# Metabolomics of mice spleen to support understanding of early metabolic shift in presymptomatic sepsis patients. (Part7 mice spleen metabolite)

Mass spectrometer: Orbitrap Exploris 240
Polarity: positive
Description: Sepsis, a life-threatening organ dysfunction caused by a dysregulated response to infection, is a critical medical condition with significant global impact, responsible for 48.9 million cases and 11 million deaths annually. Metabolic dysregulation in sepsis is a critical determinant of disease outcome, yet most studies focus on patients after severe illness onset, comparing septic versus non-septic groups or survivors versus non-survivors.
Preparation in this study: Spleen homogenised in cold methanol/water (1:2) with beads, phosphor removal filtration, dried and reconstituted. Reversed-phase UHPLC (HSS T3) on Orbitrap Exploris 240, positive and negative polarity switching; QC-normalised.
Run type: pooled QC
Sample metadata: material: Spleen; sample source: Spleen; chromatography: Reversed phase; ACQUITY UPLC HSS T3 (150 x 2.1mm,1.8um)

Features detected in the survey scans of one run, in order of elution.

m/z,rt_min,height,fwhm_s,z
90.055,4.28,1.1e6,4,-
617.344,4.28,9.8e5,3,2
175.002,4.28,5.2e5,4,-
208.640,4.28,3.3e5,3,-
236.971,4.28,3.2e5,4,-
589.367,4.28,3.1e5,3,-
357.893,4.30,9.4e5,3,3
215.103,4.30,5.8e5,3,-
219.098,4.31,1.3e6,3,1
353.221,4.31,4.7e5,3,-
335.006,4.31,3.3e5,6,-
73.969,4.31,2.9e5,46,-
400.579,4.32,1.5e6,3,3
117.959,4.32,1.4e6,7,-
409.677,4.32,4.5e5,2,-
441.626,4.32,4.3e5,3,3
395.907,4.33,7.5e5,3,-
463.233,4.33,3.5e5,2,-
193.064,4.33,3.3e5,3,-
631.410,4.34,7.6e5,3,3
550.690,4.34,6.7e5,3,3
641.414,4.34,6.1e5,3,3
474.060,4.34,5.8e5,3,-
473.810,4.34,5.5e5,3,2
481.312,4.34,4.1e5,3,2
481.563,4.34,4.0e5,3,-
315.203,4.34,2.8e5,5,1
310.151,4.35,7.1e5,3,2
319.140,4.35,5.9e5,3,-
167.091,4.35,4.9e5,5,-
189.073,4.35,3.8e5,8,-
146.118,4.35,3.7e5,10,-
498.322,4.35,3.0e5,2,-
345.250,4.36,7.4e5,3,-
417.209,4.36,6.6e5,3,-
397.256,4.38,1.1e6,3,-
199.131,4.38,7.8e5,3,2
190.618,4.38,5.2e5,3,-
152.107,4.38,5.1e5,7,-
629.998,4.38,4.8e5,3,-
287.190,4.38,3.9e5,3,-
251.166,4.38,3.5e5,3,-
630.903,4.38,3.2e5,3,-
453.173,4.39,2.4e6,2,-
250.080,4.39,7.9e5,4,-
288.167,4.39,7.3e5,3,-
629.797,4.39,4.0e5,3,-
787.246,4.39,3.4e5,3,-
364.136,4.39,3.2e5,3,-
629.598,4.39,3.2e5,3,-
524.998,4.39,3.0e5,5,-
786.996,4.39,2.9e5,3,-
262.128,4.39,2.7e5,3,-
246.145,4.40,1.1e6,4,1
317.218,4.40,8.6e5,3,1
403.230,4.40,8.2e5,3,-
477.170,4.40,8.0e5,3,-
619.146,4.40,7.6e5,3,-
226.082,4.40,6.5e5,3,-
618.896,4.40,6.2e5,3,2
495.518,4.40,5.9e5,3,-
247.075,4.40,5.2e5,4,-
491.193,4.40,5.1e5,3,-
201.123,4.40,4.3e5,3,-
446.224,4.40,4.1e5,3,-
495.719,4.40,3.7e5,3,-
495.318,4.40,3.5e5,3,-
473.235,4.40,3.0e5,3,-
113.048,4.40,2.8e5,3,-
229.118,4.40,2.7e5,4,-
80.049,4.41,1.9e6,21,-
347.229,4.41,1.4e6,3,-
269.113,4.41,1.1e6,3,-
123.044,4.41,8.6e5,3,-
274.187,4.41,7.4e5,3,-
147.044,4.41,6.5e5,3,-
329.722,4.41,5.7e5,3,-
282.006,4.41,5.4e5,3,-
302.219,4.41,5.0e5,3,-
444.208,4.41,4.3e5,3,-
119.049,4.41,4.0e5,3,-
137.079,4.41,2.9e5,3,-
754.972,4.41,2.9e5,3,-
286.083,4.41,2.8e5,3,-
204.063,4.41,2.7e5,3,-
217.118,4.42,2.4e6,13,-
584.294,4.42,1.3e6,2,-
507.991,4.42,6.8e5,3,3
252.150,4.42,6.8e5,3,-
604.179,4.42,4.0e5,3,-
604.380,4.42,2.9e5,3,-
223.075,4.42,2.9e5,3,-
383.204,4.43,2.7e6,3,-
187.108,4.43,2.5e6,3,1
117.959,4.43,1.2e6,88,-
272.124,4.43,1.0e6,3,-
134.081,4.43,9.6e5,3,-
271.140,4.43,7.5e5,3,-
361.245,4.43,6.7e5,3,-
227.102,4.43,5.2e5,11,-
331.234,4.43,4.8e5,3,-
641.887,4.43,4.8e5,3,-
769.862,4.43,3.5e5,3,-
388.255,4.43,3.4e5,2,-
770.063,4.43,3.1e5,3,-
315.194,4.44,1.7e6,3,3
590.370,4.44,1.4e6,2,2
393.916,4.44,9.9e5,2,-
587.123,4.44,9.8e5,3,-
586.872,4.44,7.8e5,3,-
602.843,4.44,5.6e5,3,2
472.288,4.44,5.6e5,3,-
641.721,4.44,4.6e5,3,3
629.991,4.44,4.5e5,2,-
469.900,4.44,4.4e5,3,-
279.677,4.44,4.1e5,2,-
144.066,4.44,4.0e5,5,-
469.699,4.44,3.2e5,3,-
402.232,4.44,2.9e5,3,3
630.193,4.44,2.7e5,3,-
104.053,4.45,1.9e6,3,-
258.181,4.45,1.6e6,3,1
219.098,4.45,1.3e6,3,-
233.113,4.45,1.3e6,3,1
158.154,4.45,1.1e6,3,-
310.522,4.45,1.0e6,2,-
491.905,4.45,9.0e5,3,3
737.354,4.45,5.4e5,3,-
629.790,4.45,4.3e5,3,-
388.230,4.45,3.0e5,3,-
665.663,4.45,2.9e5,2,-
786.987,4.45,2.7e5,3,-
345.224,4.46,1.9e6,3,-
276.119,4.46,7.2e5,3,-
412.923,4.46,4.0e5,3,-
331.209,4.48,7.1e5,3,-
614.252,4.48,4.6e5,3,-
430.241,4.48,4.5e5,4,-
258.108,4.48,4.2e5,3,-
614.395,4.48,4.0e5,3,-
222.656,4.48,4.0e5,3,-
716.459,4.48,3.4e5,4,-
614.108,4.48,3.3e5,3,-
614.538,4.48,3.1e5,3,-
204.087,4.49,1.5e6,3,-
236.113,4.49,1.0e6,3,-
186.076,4.49,5.9e5,3,-
389.240,4.49,4.8e5,2,-
258.095,4.49,3.1e5,3,-
637.164,4.49,2.7e5,3,-
404.250,4.50,1.7e6,3,-
260.197,4.50,8.3e5,3,1
337.714,4.50,7.1e5,3,-
675.424,4.50,5.6e5,3,-
186.124,4.50,4.7e5,2,-
152.057,4.50,4.2e5,3,-
675.224,4.50,4.1e5,3,-
563.021,4.50,3.5e5,3,-
457.277,4.50,3.0e5,3,-
279.101,4.51,2.7e6,3,-
307.083,4.51,2.5e6,3,2
613.160,4.51,1.1e6,2,-
331.234,4.51,8.3e5,2,-
356.193,4.51,7.0e5,3,-
430.259,4.51,5.1e5,2,-
445.255,4.51,3.7e5,3,-
213.123,4.52,2.0e6,18,-
249.108,4.52,1.2e6,3,-
274.187,4.52,9.5e5,3,-
289.150,4.52,5.0e5,3,-
282.120,4.53,2.1e6,3,-
478.604,4.53,1.6e6,3,3
355.544,4.53,7.1e5,3,-
717.402,4.53,5.3e5,3,-
448.252,4.53,3.6e5,3,-
458.236,4.54,2.2e6,3,1
213.134,4.54,7.7e5,3,-
375.224,4.54,6.6e5,3,-
649.001,4.54,5.8e5,3,1
648.917,4.54,5.7e5,3,3
649.084,4.54,5.6e5,3,-
707.910,4.54,5.3e5,3,-
389.240,4.54,5.3e5,3,-
659.923,4.54,5.0e5,3,-
649.168,4.54,4.5e5,5,-
599.232,4.54,4.1e5,2,-
707.999,4.54,3.7e5,3,-
599.155,4.54,3.5e5,3,-
599.308,4.54,3.0e5,3,-
708.275,4.54,2.8e5,3,-
708.092,4.54,2.7e5,5,-
480.286,4.55,5.7e5,3,-
659.672,4.55,5.0e5,3,-
659.756,4.55,4.8e5,5,-
638.492,4.55,4.1e5,3,-
659.840,4.55,4.0e5,3,-
552.312,4.55,3.4e5,3,-
719.643,4.55,3.4e5,3,-
609.160,4.55,3.3e5,3,-
649.335,4.55,3.2e5,3,-
660.007,4.55,2.9e5,3,-
719.733,4.55,2.7e5,3,-
288.155,4.56,1.9e6,7,1
208.653,4.56,1.5e6,3,-
290.171,4.56,8.6e5,3,-
244.129,4.56,8.3e5,3,-
416.298,4.56,7.7e5,3,-
245.113,4.56,7.1e5,3,-
200.139,4.56,4.9e5,3,-
319.161,4.56,4.8e5,2,-
562.849,4.56,4.5e5,5,-
609.083,4.56,3.0e5,5,-
468.600,4.58,2.1e6,3,3
702.397,4.58,5.0e5,3,2
675.216,4.58,4.5e5,3,-
563.016,4.58,3.6e5,3,-
684.710,4.58,3.0e5,4,-
675.618,4.58,2.9e5,4,-
627.652,4.58,2.8e5,3,-
844.019,4.58,2.7e5,3,-
627.735,4.58,2.6e5,3,-
229.118,4.59,1.7e6,3,-
290.135,4.59,1.3e6,3,-
407.686,4.59,7.3e5,3,-
272.124,4.59,7.2e5,3,-
619.876,4.59,5.5e5,3,-
115.087,4.59,4.5e5,3,-
620.126,4.59,4.2e5,3,-
307.169,4.59,4.1e5,3,-
619.625,4.59,3.4e5,3,-
147.076,4.59,2.7e5,3,-
408.190,4.60,2.6e6,3,2
283.129,4.60,2.3e6,3,-
310.140,4.60,2.2e6,3,1
297.108,4.60,1.5e6,3,-
346.172,4.60,1.5e6,3,-
197.090,4.60,1.3e6,3,-
761.453,4.60,9.8e5,3,-
249.108,4.60,9.2e5,3,-
143.082,4.60,8.8e5,3,-
347.229,4.60,5.3e5,3,-
284.122,4.60,4.0e5,3,-
105.074,4.60,3.9e5,3,-
657.902,4.60,3.8e5,3,2
277.182,4.60,3.5e5,3,-
282.143,4.60,3.5e5,3,-
658.152,4.60,3.4e5,2,-
392.221,4.60,3.1e5,3,-
638.325,4.60,2.9e5,3,-
407.250,4.60,2.8e5,3,-
618.408,4.60,2.8e5,3,-
86.096,4.61,1.5e6,3,-
388.256,4.61,1.4e6,3,1
666.441,4.61,6.6e5,2,-
461.272,4.61,5.9e5,2,-
533.353,4.61,5.4e5,2,-
468.220,4.61,5.0e5,3,-
215.139,4.61,4.7e5,3,-
374.240,4.61,4.7e5,3,-
666.690,4.61,4.6e5,2,-
345.002,4.61,4.0e5,2,-
114.038,4.61,3.9e5,3,-
648.632,4.61,3.7e5,3,-
666.189,4.61,3.0e5,4,-
533.153,4.61,2.7e5,3,-
150.058,4.62,1.1e6,3,-
112.051,4.62,9.8e5,3,-
340.198,4.62,7.7e5,3,-
338.075,4.62,7.7e5,3,-
540.986,4.62,5.4e5,3,3
277.103,4.63,1.6e6,3,-
90.055,4.63,1.2e6,3,-
219.098,4.63,7.6e5,3,-
241.079,4.63,4.5e5,3,-
130.050,4.63,4.1e5,3,-
546.325,4.63,3.9e5,3,-
286.685,4.63,3.8e5,3,-
332.076,4.64,1.9e6,3,-
222.656,4.64,1.0e6,3,-
331.234,4.64,9.0e5,3,-
292.151,4.64,5.8e5,2,-
470.965,4.64,3.7e5,3,3
258.174,4.64,3.3e5,5,-
267.145,4.64,3.2e5,3,-
296.172,4.65,1.1e6,3,-
286.187,4.65,7.0e5,3,-
629.996,4.65,6.8e5,3,-
260.106,4.65,6.3e5,3,-
261.090,4.65,5.6e5,3,-
564.665,4.65,4.8e5,3,3
787.493,4.65,4.5e5,3,-
334.191,4.65,3.5e5,3,-
629.795,4.65,3.4e5,3,-
525.331,4.65,3.1e5,3,-
525.164,4.65,3.1e5,3,-
630.397,4.65,3.1e5,3,-
613.854,4.65,2.7e5,3,-
630.196,4.66,5.0e5,3,-
248.653,4.66,4.9e5,3,-
787.242,4.66,3.4e5,3,2
595.305,4.66,3.4e5,3,-
624.394,4.67,1.9e6,2,1
506.955,4.67,1.7e6,3,3
373.256,4.67,1.1e6,3,-
759.929,4.67,6.9e5,3,2
375.235,4.67,4.2e5,3,-
317.218,4.67,2.8e5,4,-
235.129,4.69,2.1e6,3,-
697.956,4.69,5.1e5,3,-
598.392,4.69,4.4e5,3,-
697.790,4.69,4.1e5,3,3
282.142,4.69,4.0e5,3,-
598.248,4.69,3.5e5,3,-
837.546,4.69,3.1e5,2,-
147.076,4.69,3.0e5,3,-
698.290,4.69,2.6e5,3,-
767.908,4.70,1.2e6,3,2
204.087,4.70,5.8e5,3,-
592.972,4.70,5.8e5,3,-
317.182,4.70,4.0e5,3,-
755.219,4.70,3.9e5,3,-
741.215,4.70,3.8e5,3,-
604.578,4.70,3.5e5,3,-
236.113,4.70,3.3e5,3,-
335.177,4.71,1.7e6,3,-
265.085,4.71,1.1e6,3,-
265.687,4.71,1.1e6,2,-
406.220,4.71,8.9e5,3,-
344.062,4.71,8.8e5,3,-
222.656,4.71,8.7e5,3,-
303.166,4.71,7.5e5,3,-
530.366,4.71,7.3e5,2,-
740.964,4.71,4.3e5,3,-
593.173,4.71,3.5e5,3,-
203.613,4.71,3.5e5,3,-
604.377,4.71,3.3e5,3,-
669.346,4.71,2.8e5,5,-
559.320,4.72,6.9e5,3,-
706.365,4.72,6.1e5,5,-
124.052,4.72,4.4e5,3,-
371.745,4.72,3.0e5,3,-
607.380,4.72,2.7e5,3,-
795.447,4.73,2.4e6,3,2
568.976,4.73,1.1e6,3,-
695.624,4.73,1.1e6,3,-
579.854,4.73,9.3e5,3,-
359.240,4.73,8.3e5,3,-
706.265,4.73,7.3e5,4,-
653.884,4.73,6.8e5,3,-
548.607,4.73,6.7e5,3,3
706.164,4.73,6.1e5,3,2
642.151,4.73,5.8e5,5,-
706.565,4.73,5.5e5,4,-
569.645,4.73,5.1e5,3,-
398.228,4.73,5.0e5,3,-
642.060,4.73,4.9e5,4,-
706.466,4.73,4.9e5,5,-
398.478,4.73,4.7e5,3,-
642.242,4.73,4.7e5,4,-
347.229,4.73,4.4e5,3,-
653.792,4.73,4.1e5,4,-
642.424,4.73,3.9e5,5,-
719.271,4.73,3.9e5,5,-
706.064,4.73,3.6e5,5,-
784.738,4.73,3.4e5,4,-
645.977,4.73,3.4e5,3,-
114.055,4.73,3.0e5,3,-
726.222,4.74,1.3e6,3,-
726.098,4.74,1.2e6,3,-
726.348,4.74,1.2e6,3,-
645.643,4.74,1.0e6,3,-
695.824,4.74,8.9e5,3,-
245.113,4.74,8.6e5,3,-
652.583,4.74,8.2e5,3,-
580.021,4.74,7.8e5,3,-
263.124,4.74,6.9e5,3,-
725.973,4.74,5.9e5,3,2
643.823,4.74,5.9e5,3,-
829.969,4.74,5.9e5,3,-
676.607,4.74,5.9e5,3,-
416.262,4.74,4.9e5,5,-
642.332,4.74,4.9e5,5,-
696.024,4.74,4.8e5,3,-
652.783,4.74,4.7e5,3,-
726.599,4.74,4.7e5,3,-
719.070,4.74,4.7e5,3,-
869.527,4.74,4.3e5,3,-
311.623,4.74,4.3e5,3,-
869.277,4.74,4.3e5,3,-
652.984,4.74,4.2e5,3,-
90.055,4.74,4.2e5,3,-
695.423,4.74,4.2e5,3,-
579.687,4.74,4.2e5,3,2
643.622,4.74,3.9e5,4,-
715.247,4.74,3.9e5,4,-
652.382,4.74,3.6e5,2,-
185.165,4.74,3.5e5,3,-
272.160,4.74,3.5e5,3,-
715.024,4.74,3.5e5,3,-
643.523,4.74,3.5e5,3,2
